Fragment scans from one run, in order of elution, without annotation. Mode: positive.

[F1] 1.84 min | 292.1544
m=292.1549 h=100
m=275.1404 h=1
m=275.1025 h=1
m=274.1425 h=5
m=274.1039 h=4
m=274.0739 h=1
m=264.1200 h=1
m=264.0879 h=1
m=248.1290 h=1
m=246.1084 h=1
m=246.0731 h=1
m=228.1034 h=1
m=221.0918 h=2
m=218.0824 h=1
m=202.0866 h=1

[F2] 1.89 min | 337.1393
m=337.1403 h=100
m=320.1138 h=3
m=320.0775 h=1
m=319.1292 h=21
m=319.0930 h=6
m=309.1454 h=1
m=309.1105 h=1
m=305.1110 h=2
m=302.1021 h=1
m=301.1187 h=2
m=301.0826 h=1
m=293.1504 h=2
m=293.1143 h=1
m=292.1186 h=1
m=291.1344 h=3
m=291.0977 h=2
m=277.1182 h=2
m=275.1383 h=2
m=275.1024 h=1
m=274.1066 h=1
m=273.1232 h=1
m=247.1086 h=1

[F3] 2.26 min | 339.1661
m=322.1275 h=10
m=322.0906 h=6
m=321.1459 h=66
m=321.1074 h=49
m=307.1281 h=31
m=304.1167 h=5
m=303.1329 h=12
m=303.0972 h=10
m=295.1765 h=12
m=294.1328 h=8
m=293.1510 h=7
m=293.1127 h=18
m=289.1188 h=5
m=279.1349 h=6
m=279.0996 h=5
m=277.1656 h=37
m=277.1173 h=5
m=276.0878 h=5
m=275.1001 h=7
m=267.1811 h=22
m=236.0669 h=6
m=226.0818 h=100

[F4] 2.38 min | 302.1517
m=302.1497 h=100
m=284.1141 h=1
m=274.1037 h=1
m=256.0984 h=1
m=242.1378 h=1

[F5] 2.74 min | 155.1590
m=155.1586 h=100
m=121.0976 h=77
m=92.0600 h=27
m=91.0538 h=17

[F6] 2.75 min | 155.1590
m=155.1586 h=100
m=121.0976 h=70
m=92.0600 h=26
m=91.0538 h=15

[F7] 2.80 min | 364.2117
m=364.2106 h=100
m=347.1591 h=1
m=347.1228 h=1
m=346.2021 h=1
m=346.1662 h=2
m=346.1297 h=4
m=346.0875 h=1
m=336.1450 h=1
m=328.1183 h=1
m=319.1279 h=1
m=318.1355 h=2
m=318.0976 h=1
m=304.1193 h=1
m=300.1239 h=1
m=274.1078 h=1

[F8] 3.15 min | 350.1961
m=350.1959 h=100
m=333.1422 h=1
m=332.1862 h=5
m=332.1506 h=4
m=332.1136 h=4
m=322.1290 h=1
m=314.1750 h=1
m=314.1412 h=1
m=314.1039 h=1
m=305.1466 h=1
m=304.1612 h=1
m=304.1192 h=2
m=290.1365 h=1
m=290.0997 h=1
m=286.1451 h=1
m=286.1090 h=1
m=272.0901 h=1
m=262.1067 h=1
m=260.1255 h=1
m=258.1122 h=1
m=252.1952 h=4
m=122.0961 h=1

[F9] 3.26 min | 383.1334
m=383.1331 h=100
m=365.1711 h=16
m=365.1307 h=61
m=355.1549 h=7
m=351.1191 h=10
m=351.0348 h=14
m=348.1067 h=9
m=347.1181 h=22
m=338.1603 h=8
m=338.1214 h=8
m=337.1352 h=27
m=329.1017 h=7
m=323.1256 h=15
m=322.1277 h=9
m=320.1119 h=8
m=319.1245 h=16
m=305.1095 h=10
m=301.1013 h=12
m=273.1106 h=8
m=259.0941 h=11
m=231.1006 h=8
m=184.0962 h=58

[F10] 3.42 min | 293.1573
m=293.1568 h=100
m=275.1466 h=5
m=172.1238 h=7
m=171.1204 h=92
m=153.1099 h=2
m=105.0331 h=4

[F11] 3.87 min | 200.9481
m=200.9476 h=100
m=195.0802 h=1
m=177.0694 h=3
m=176.0614 h=1
m=173.0954 h=1
m=172.9528 h=4

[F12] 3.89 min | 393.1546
m=393.1576 h=100
m=375.1925 h=8
m=375.1494 h=27
m=375.1085 h=4
m=361.1382 h=20
m=357.1359 h=8
m=349.1200 h=5
m=348.1434 h=4
m=347.1573 h=14
m=347.1089 h=5
m=343.1312 h=5
m=333.1396 h=8
m=331.1597 h=4
m=331.1183 h=4
m=329.1396 h=11
m=319.1222 h=4
m=315.1256 h=5
m=311.1288 h=6
m=301.1048 h=4
m=287.1284 h=8
m=283.1330 h=4
m=140.9329 h=4

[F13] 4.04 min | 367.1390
m=349.1764 h=47
m=349.1324 h=100
m=349.1004 h=33
m=335.1238 h=47
m=331.1561 h=27
m=331.1195 h=55
m=321.1372 h=64
m=317.1114 h=34
m=307.1271 h=29
m=303.1611 h=26
m=303.1245 h=72
m=289.1095 h=24
m=285.1497 h=26
m=285.1107 h=46
m=275.1259 h=42
m=261.1103 h=35
m=259.1335 h=26
m=257.1163 h=35
m=243.0998 h=27
m=215.1073 h=24
m=201.0917 h=24
m=163.0757 h=24

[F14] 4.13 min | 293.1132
m=293.1171 h=72
m=276.1225 h=5
m=275.1316 h=7
m=275.1027 h=100
m=265.1607 h=2
m=265.1229 h=4
m=261.1247 h=2
m=257.1182 h=3
m=257.0924 h=9
m=248.1272 h=9
m=247.1358 h=5
m=247.0919 h=3
m=237.1278 h=2
m=233.1180 h=4
m=233.0818 h=2
m=229.1211 h=4
m=220.0964 h=4
m=219.0989 h=3
m=215.1064 h=2
m=205.1218 h=3
m=190.0862 h=2
m=187.1114 h=3

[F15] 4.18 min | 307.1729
m=307.1723 h=82
m=186.1392 h=8
m=185.1359 h=100

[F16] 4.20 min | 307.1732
m=307.1724 h=72
m=186.1393 h=8
m=185.1360 h=100

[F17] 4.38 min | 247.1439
m=247.1448 h=100
m=230.1168 h=48
m=229.1351 h=6
m=218.1044 h=5
m=212.1063 h=11
m=204.1373 h=3
m=202.1220 h=99
m=201.1259 h=4
m=201.0901 h=2
m=200.0935 h=4
m=188.1061 h=3
m=187.1109 h=3
m=174.1270 h=4
m=174.0908 h=5
m=147.0545 h=3

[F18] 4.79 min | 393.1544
m=393.1494 h=100
m=375.1823 h=10
m=375.1421 h=18
m=357.1636 h=6
m=357.1310 h=8
m=349.1588 h=4
m=347.1473 h=12
m=333.1342 h=7
m=331.1495 h=5
m=329.1730 h=7
m=329.1366 h=12
m=315.1569 h=4
m=315.1209 h=5
m=311.1622 h=5
m=311.1256 h=6
m=301.1418 h=7
m=297.1464 h=5
m=287.1260 h=7
m=283.1332 h=5
m=269.1529 h=4
m=269.1171 h=5
m=259.1321 h=5

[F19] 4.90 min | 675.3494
m=675.3452 h=100
m=602.3463 h=2
m=601.3456 h=27
m=234.1121 h=3
m=206.1177 h=2
m=176.1063 h=20

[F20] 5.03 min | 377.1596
m=377.1550 h=100
m=359.1845 h=4
m=359.1467 h=20
m=341.1725 h=5
m=341.1355 h=9
m=331.1525 h=15
m=317.1375 h=6
m=315.1559 h=5
m=313.1771 h=4
m=313.1411 h=15
m=303.1586 h=4
m=299.1258 h=5
m=295.1308 h=5
m=287.1622 h=3
m=285.1465 h=8
m=271.1314 h=7
m=269.1525 h=4
m=267.1384 h=4
m=243.1361 h=3
m=234.1488 h=5
m=229.1217 h=3
m=154.9477 h=7

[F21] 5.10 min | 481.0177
m=463.1966 h=2
m=276.9714 h=100
m=215.1060 h=5
m=179.0695 h=5
m=151.0750 h=6
m=150.0672 h=14
m=97.0102 h=6

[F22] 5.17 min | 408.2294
m=390.2186 h=100
m=354.2409 h=6

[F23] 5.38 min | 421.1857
m=421.1866 h=100
m=403.1751 h=21
m=403.1241 h=8
m=385.2029 h=6
m=385.1607 h=12
m=377.1543 h=5
m=375.1801 h=11
m=375.1406 h=6
m=361.1612 h=6
m=359.1802 h=7
m=357.1667 h=15
m=343.1528 h=8
m=343.1153 h=6
m=339.1565 h=10
m=329.1728 h=5
m=315.1563 h=7
m=315.1198 h=5
m=311.1622 h=6
m=301.1414 h=5
m=297.1481 h=7
m=287.1270 h=5
m=283.1303 h=5

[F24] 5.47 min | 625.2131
m=625.2056 h=25
m=607.2015 h=6
m=497.2990 h=12
m=480.2950 h=4
m=479.2893 h=100
m=461.2799 h=6
m=451.2937 h=3
m=312.1960 h=3
m=303.2062 h=4
m=232.1337 h=3
m=152.1071 h=8
m=139.0757 h=2
m=134.0964 h=5
m=133.0882 h=5

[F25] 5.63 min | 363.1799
m=363.1748 h=100
m=345.1688 h=25
m=345.1318 h=11
m=331.1154 h=6
m=327.1584 h=14
m=319.1232 h=6
m=317.1742 h=17
m=317.1383 h=9
m=303.1586 h=10
m=303.1226 h=6
m=301.1460 h=5
m=299.1631 h=18
m=299.1274 h=8
m=289.1431 h=5
m=285.1472 h=8
m=281.1534 h=6
m=271.1681 h=8
m=271.1318 h=7
m=257.1525 h=6
m=257.1162 h=5
m=243.1368 h=5
m=229.1213 h=5

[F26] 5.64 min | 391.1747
m=391.1712 h=100
m=373.2076 h=4
m=373.1640 h=16
m=373.1242 h=5
m=355.1875 h=5
m=355.1535 h=6
m=347.1826 h=4
m=347.1447 h=4
m=345.1685 h=14
m=331.1473 h=6
m=329.1722 h=5
m=327.1586 h=10
m=313.1419 h=5
m=309.1467 h=5
m=299.1630 h=6
m=285.1472 h=6
m=283.1679 h=4
m=281.1522 h=4
m=271.1312 h=4
m=229.1210 h=4
m=151.0747 h=4
m=149.0225 h=5

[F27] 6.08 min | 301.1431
m=301.1443 h=100
m=283.1670 h=11
m=283.1319 h=19
m=273.1467 h=7
m=259.1315 h=22
m=259.0948 h=14
m=255.1729 h=6
m=255.1369 h=17
m=241.1591 h=5
m=241.1215 h=51
m=237.1269 h=4
m=227.1419 h=5
m=227.1057 h=4
m=223.1106 h=7
m=217.0852 h=9
m=213.1266 h=9
m=199.1112 h=14
m=191.0694 h=9
m=187.0746 h=9
m=173.0958 h=4
m=135.0799 h=4
m=111.0800 h=6

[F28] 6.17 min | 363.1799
m=363.1765 h=100
m=345.2034 h=4
m=345.1674 h=25
m=345.1311 h=5
m=327.1567 h=12
m=317.1730 h=18
m=317.1379 h=4
m=303.1579 h=9
m=301.1774 h=5
m=299.1626 h=18
m=285.1473 h=7
m=283.1684 h=3
m=281.1525 h=7
m=277.1436 h=5
m=271.1690 h=7
m=257.1533 h=5
m=241.1201 h=4
m=217.1218 h=4
m=215.1056 h=4
m=203.1060 h=4
m=139.0753 h=7
m=135.0797 h=4

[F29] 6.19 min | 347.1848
m=329.1731 h=100
m=329.1367 h=37
m=311.1624 h=23
m=311.1263 h=11
m=301.1777 h=43
m=301.1417 h=28
m=287.1628 h=48
m=287.1270 h=16
m=283.1677 h=27
m=283.1335 h=21
m=269.1524 h=17
m=259.1673 h=12
m=259.1300 h=13
m=257.1523 h=13
m=255.1373 h=15
m=241.1581 h=11
m=241.1216 h=17
m=231.1367 h=13
m=229.1221 h=11
m=177.0902 h=11
m=151.0749 h=11
m=135.0799 h=12

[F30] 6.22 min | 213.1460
m=213.1448 h=100
m=185.1311 h=1
m=185.0950 h=1
m=171.1160 h=1
m=157.1005 h=1

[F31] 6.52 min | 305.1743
m=287.1625 h=100
m=287.1264 h=28
m=269.1535 h=28
m=263.1617 h=18
m=259.1682 h=47
m=259.1308 h=26
m=247.1317 h=20
m=245.1524 h=57
m=245.1153 h=21
m=241.1575 h=24
m=231.0999 h=15
m=229.1211 h=14
m=227.1426 h=23
m=217.1213 h=15
m=205.1210 h=19
m=203.1058 h=19
m=191.1054 h=16
m=189.1270 h=17
m=173.0955 h=70
m=161.0955 h=15
m=155.0250 h=15
m=151.0747 h=34

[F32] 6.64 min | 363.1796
m=363.1762 h=100
m=345.2039 h=7
m=345.1677 h=23
m=331.1518 h=4
m=327.1937 h=4
m=327.1570 h=10
m=317.1729 h=15
m=317.1367 h=4
m=303.1575 h=8
m=301.1783 h=6
m=299.1623 h=15
m=285.1469 h=8
m=281.1538 h=5
m=271.1691 h=6
m=271.1317 h=6
m=257.1526 h=7
m=253.1573 h=4
m=243.1359 h=4
m=239.1423 h=4
m=229.1213 h=4
m=217.1200 h=5
m=149.0948 h=5

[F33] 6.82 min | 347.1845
m=347.1813 h=100
m=329.2089 h=6
m=329.1724 h=25
m=329.1364 h=6
m=311.1617 h=9
m=311.1259 h=3
m=303.1536 h=3
m=301.1776 h=15
m=301.1424 h=4
m=287.1628 h=8
m=287.1288 h=4
m=283.1687 h=9
m=283.1317 h=3
m=273.1463 h=3
m=269.1540 h=6
m=259.1679 h=3
m=255.1743 h=4
m=255.1363 h=4
m=241.1201 h=3
m=227.1417 h=3
m=217.1209 h=4
m=203.1059 h=4

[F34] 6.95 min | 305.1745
m=287.1633 h=100
m=287.1279 h=19
m=269.1526 h=19
m=259.1675 h=43
m=259.1293 h=19
m=247.1317 h=17
m=245.1521 h=60
m=245.1162 h=37
m=241.1581 h=21
m=231.1370 h=12
m=231.1004 h=23
m=229.1204 h=12
m=227.1420 h=19
m=217.1210 h=12
m=205.1212 h=14
m=205.0854 h=31
m=203.1419 h=14
m=203.1056 h=14
m=185.1316 h=12
m=159.1163 h=14
m=151.0750 h=23
m=149.0593 h=12

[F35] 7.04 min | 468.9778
m=468.9761 h=100
m=342.0718 h=1
m=327.0494 h=1
m=326.9504 h=1
m=324.0622 h=1
m=300.9709 h=1
m=186.0153 h=2
m=175.0746 h=5
m=174.0669 h=11
m=169.0126 h=5

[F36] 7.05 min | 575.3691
m=575.3708 h=100
m=557.3581 h=50
m=539.3521 h=9
m=411.7938 h=3
m=375.3454 h=2
m=365.2832 h=4
m=349.2346 h=5
m=313.1396 h=2
m=257.1885 h=6
m=229.1110 h=2
m=221.2556 h=3
m=175.1103 h=5
m=167.0859 h=3
m=149.0950 h=4
m=145.8980 h=2
m=123.0798 h=3
m=97.1105 h=2
m=73.0079 h=2
m=54.9922 h=2

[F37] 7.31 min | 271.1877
m=271.1880 h=100
m=254.2471 h=2
m=253.1581 h=1
m=253.1216 h=1
m=243.1352 h=1
m=240.2316 h=14
m=229.1576 h=1
m=229.1227 h=1
m=225.1638 h=1
m=225.1275 h=1
m=215.1063 h=1
m=213.1268 h=1
m=211.1480 h=1
m=211.1102 h=1
m=183.1168 h=1

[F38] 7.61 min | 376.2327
m=358.2051 h=21
m=353.1540 h=7
m=344.1504 h=9
m=340.1941 h=8
m=330.1776 h=9
m=316.1602 h=8
m=312.2005 h=8
m=284.1738 h=7
m=209.9681 h=8
m=199.7640 h=7
m=192.2454 h=7
m=148.9155 h=7
m=140.0368 h=100
m=113.0591 h=36
m=84.0353 h=7
m=66.9193 h=6

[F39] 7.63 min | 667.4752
m=667.4732 h=100
m=650.4672 h=2
m=649.4625 h=3
m=553.4038 h=1
m=464.3780 h=1
m=463.3741 h=3
m=209.0773 h=1

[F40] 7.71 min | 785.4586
m=785.4567 h=100
m=768.4494 h=5
m=767.4472 h=11
m=726.4376 h=31
m=725.4351 h=68
m=708.4319 h=11
m=707.4229 h=26
m=690.4144 h=6
m=689.4143 h=10
m=672.4001 h=2
m=671.3917 h=3
m=352.1429 h=1
m=184.0737 h=2
m=112.1117 h=2

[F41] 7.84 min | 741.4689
m=741.4655 h=100
m=682.4450 h=4
m=681.4437 h=16
m=664.4345 h=1
m=663.4280 h=2
m=619.0420 h=1
m=519.3563 h=1
m=491.7347 h=1
m=429.8231 h=1
m=427.9572 h=1
m=356.3229 h=1
m=343.6971 h=1
m=333.1887 h=1
m=198.9945 h=1
m=184.0740 h=1
m=176.8857 h=1
m=157.0366 h=1
m=78.9484 h=1
m=77.0088 h=1
m=70.8872 h=1
m=67.9427 h=1

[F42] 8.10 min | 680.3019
m=680.2975 h=23
m=662.2895 h=9
m=644.2768 h=5
m=552.3876 h=67
m=534.3766 h=100
m=516.3659 h=64
m=498.3553 h=7
m=478.3500 h=19
m=460.3391 h=23
m=442.3311 h=10
m=438.1115 h=53
m=364.0748 h=9
m=322.2364 h=23
m=310.1996 h=33
m=292.1898 h=6
m=282.2050 h=63
m=280.1906 h=5
m=208.1701 h=8
m=196.1341 h=5
m=184.0739 h=6
m=156.1012 h=26
m=104.1070 h=5

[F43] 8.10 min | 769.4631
m=769.4653 h=100
m=751.4448 h=8
m=740.9783 h=6
m=709.4426 h=41
m=691.4199 h=10
m=651.2135 h=6
m=599.9561 h=6
m=496.6967 h=5
m=292.8992 h=5
m=277.1292 h=6
m=219.2501 h=5
m=215.0314 h=6
m=196.9763 h=5
m=183.1143 h=5
m=149.0948 h=9
m=142.1219 h=5
m=101.9665 h=5
m=62.9413 h=5
m=62.9382 h=6

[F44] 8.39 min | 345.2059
m=345.2025 h=100
m=327.2297 h=4
m=327.1933 h=11
m=327.1561 h=8
m=309.1824 h=5
m=299.1981 h=6
m=299.1623 h=4
m=285.1836 h=4
m=285.1479 h=5
m=281.1878 h=4
m=271.1685 h=5
m=253.1578 h=17
m=235.1472 h=7
m=225.1631 h=14
m=211.1471 h=18
m=209.1317 h=4
m=203.1054 h=4
m=183.1158 h=3
m=171.1165 h=5
m=169.1001 h=4
m=157.1005 h=5
m=145.1003 h=4

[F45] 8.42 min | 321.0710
m=303.1963 h=85
m=303.1629 h=62
m=293.1920 h=57
m=285.1847 h=82
m=285.1484 h=70
m=275.2003 h=53
m=261.1865 h=51
m=261.1434 h=95
m=243.1378 h=55
m=239.1424 h=47
m=229.1574 h=100
m=211.1487 h=47
m=173.0963 h=87
m=161.0961 h=50
m=149.0964 h=73
m=147.1170 h=47
m=145.1016 h=48
m=137.0963 h=76
m=133.1011 h=47
m=119.0852 h=51
m=109.1011 h=51
m=107.0854 h=49

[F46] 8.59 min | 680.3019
m=680.2931 h=50
m=675.0076 h=4
m=662.2867 h=22
m=606.2600 h=10
m=552.3885 h=48
m=534.3762 h=100
m=516.3668 h=34
m=478.3516 h=19
m=460.3401 h=13
m=438.1084 h=11
m=347.2571 h=4
m=322.2357 h=7
m=310.2003 h=31
m=292.1896 h=8
m=282.2056 h=26
m=264.1947 h=7
m=208.1701 h=10
m=196.1333 h=10
m=185.0755 h=4
m=184.0726 h=22
m=156.1008 h=40
m=145.8835 h=4

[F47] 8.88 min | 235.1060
m=235.1055 h=100
m=152.0417 h=3
m=151.0385 h=57
m=111.0531 h=23

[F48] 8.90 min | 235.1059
m=235.1056 h=100
m=152.0419 h=1
m=151.0386 h=47
m=111.0532 h=17

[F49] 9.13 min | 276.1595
m=276.1587 h=100
m=276.0930 h=45
m=275.9991 h=14
m=275.0809 h=4

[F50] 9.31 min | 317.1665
m=317.1643 h=100
m=299.1986 h=2
m=299.1613 h=2
m=285.1088 h=2
m=271.2028 h=2
m=271.1685 h=1
m=243.1358 h=1
m=189.1260 h=1
m=186.1638 h=3
m=183.0811 h=2
m=172.0806 h=52
m=171.0885 h=5
m=170.0850 h=12
m=156.1144 h=3
m=155.1124 h=2
m=154.1079 h=37
m=153.1018 h=2
m=149.0955 h=1
m=116.9568 h=3

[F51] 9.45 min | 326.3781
m=326.3773 h=100
m=104.0701 h=1

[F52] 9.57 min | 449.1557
m=449.1537 h=20
m=444.1490 h=84
m=426.1382 h=100
m=421.1331 h=77
m=408.1266 h=14
m=403.1224 h=19
m=385.1104 h=3
m=383.0959 h=6
m=365.0855 h=2
m=271.0793 h=2
m=155.0089 h=3
m=145.1010 h=3
m=95.0854 h=3

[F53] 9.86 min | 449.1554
m=445.1674 h=4
m=444.1484 h=11
m=439.1421 h=3
m=431.2973 h=2
m=426.1380 h=14
m=421.1327 h=100
m=403.1225 h=39
m=401.1020 h=3
m=385.1133 h=4
m=383.0956 h=18
m=367.1021 h=4
m=322.2125 h=6
m=279.1574 h=10
m=155.0100 h=4
m=151.1113 h=2
m=149.0957 h=3
m=137.0953 h=2
m=133.1007 h=3
m=133.0646 h=3
m=121.1004 h=2
m=109.1003 h=3
m=97.1005 h=3

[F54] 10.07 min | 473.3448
m=473.3395 h=100
m=441.2579 h=1
m=155.0106 h=1
m=136.9988 h=1

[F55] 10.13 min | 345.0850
m=345.0866 h=100
m=335.9995 h=3
m=327.2301 h=3
m=327.1603 h=3
m=322.3043 h=1
m=313.2163 h=1
m=309.1867 h=2
m=271.2066 h=1
m=248.1568 h=1
m=221.1340 h=2
m=191.1427 h=2
m=190.1920 h=1
m=171.1161 h=2
m=153.0540 h=2
m=149.0963 h=2
m=145.1005 h=2
m=141.0706 h=1
m=133.1010 h=3
m=121.1011 h=2
m=119.0850 h=1
m=118.0523 h=1
m=74.9197 h=1

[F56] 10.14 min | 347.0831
m=347.0811 h=100
m=331.9868 h=3
m=329.1733 h=2
m=311.1974 h=3
m=311.1617 h=2
m=308.7005 h=2
m=291.0768 h=5
m=287.1272 h=3
m=269.1495 h=2
m=255.1359 h=2
m=255.1019 h=2
m=251.1409 h=2
m=241.1212 h=2
m=235.1474 h=2
m=220.0502 h=2
m=209.1336 h=3
m=191.1065 h=3
m=159.1155 h=2
m=154.8092 h=2
m=123.1159 h=2
m=119.0853 h=2
m=107.0840 h=2

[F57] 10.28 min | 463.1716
m=463.1700 h=16
m=458.1639 h=68
m=453.1575 h=3
m=440.1534 h=74
m=435.1480 h=100
m=422.1420 h=10
m=417.1380 h=20
m=415.1202 h=3
m=399.1266 h=3
m=397.1108 h=8
m=381.1188 h=2
m=379.0967 h=2
m=161.0951 h=3
m=147.1154 h=2
m=145.1001 h=2
m=133.0999 h=3
m=109.1006 h=2

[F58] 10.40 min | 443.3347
m=443.3329 h=100
m=142.9379 h=1

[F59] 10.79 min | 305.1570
m=305.1559 h=100
m=305.0912 h=14
m=305.0240 h=11
m=304.2974 h=1
m=304.0846 h=1
m=304.0169 h=1

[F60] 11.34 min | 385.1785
m=385.2908 h=21
m=385.1785 h=100
m=385.1418 h=12
m=384.3256 h=1
m=384.1351 h=1

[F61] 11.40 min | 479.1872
m=479.1859 h=17
m=474.1799 h=100
m=469.1722 h=8
m=456.1710 h=25
m=451.1635 h=53
m=395.1169 h=13
m=341.0706 h=13
m=339.0548 h=12
m=327.0547 h=12
m=316.1682 h=22
m=315.1614 h=12
m=301.0041 h=11
m=297.0078 h=8
m=288.1379 h=11
m=282.9936 h=10
m=275.1288 h=17
m=274.1217 h=45
m=261.1140 h=24
m=260.1061 h=53
m=247.0978 h=11
m=246.0907 h=23
m=191.0364 h=14

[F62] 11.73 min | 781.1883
m=781.1843 h=100
m=739.3724 h=5
m=721.4687 h=9
m=448.8990 h=5
m=437.2335 h=5
m=411.6651 h=6
m=393.4740 h=5
m=329.3171 h=6
m=309.7271 h=5
m=125.9211 h=5
m=103.0790 h=5
m=103.0312 h=5
m=62.0735 h=4

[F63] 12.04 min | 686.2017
m=431.0851 h=13
m=420.9917 h=11
m=361.0254 h=100
m=360.0281 h=51
m=359.0274 h=84
m=357.0674 h=30
m=356.0695 h=15
m=355.0691 h=27
m=301.0589 h=13
m=300.0620 h=9
m=299.0609 h=23
m=285.0085 h=10
m=241.0918 h=16
m=240.0948 h=15
m=239.0942 h=51
m=227.0409 h=10
m=225.0425 h=28
m=221.0836 h=9
m=167.0550 h=32
m=149.0446 h=11
m=114.0729 h=14
m=91.0569 h=44

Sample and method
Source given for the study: environmental samples
Acquired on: LTQ Orbitrap Elite
Study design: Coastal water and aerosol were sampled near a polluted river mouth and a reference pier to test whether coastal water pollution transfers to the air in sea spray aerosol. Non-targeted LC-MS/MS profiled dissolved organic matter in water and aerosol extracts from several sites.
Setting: surf zone
Latitude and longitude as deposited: 32.63 N, 117.14 W
Extract: PPL solid-phase extraction
Method: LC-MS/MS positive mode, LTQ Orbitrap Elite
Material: seawater or river water
Dataset: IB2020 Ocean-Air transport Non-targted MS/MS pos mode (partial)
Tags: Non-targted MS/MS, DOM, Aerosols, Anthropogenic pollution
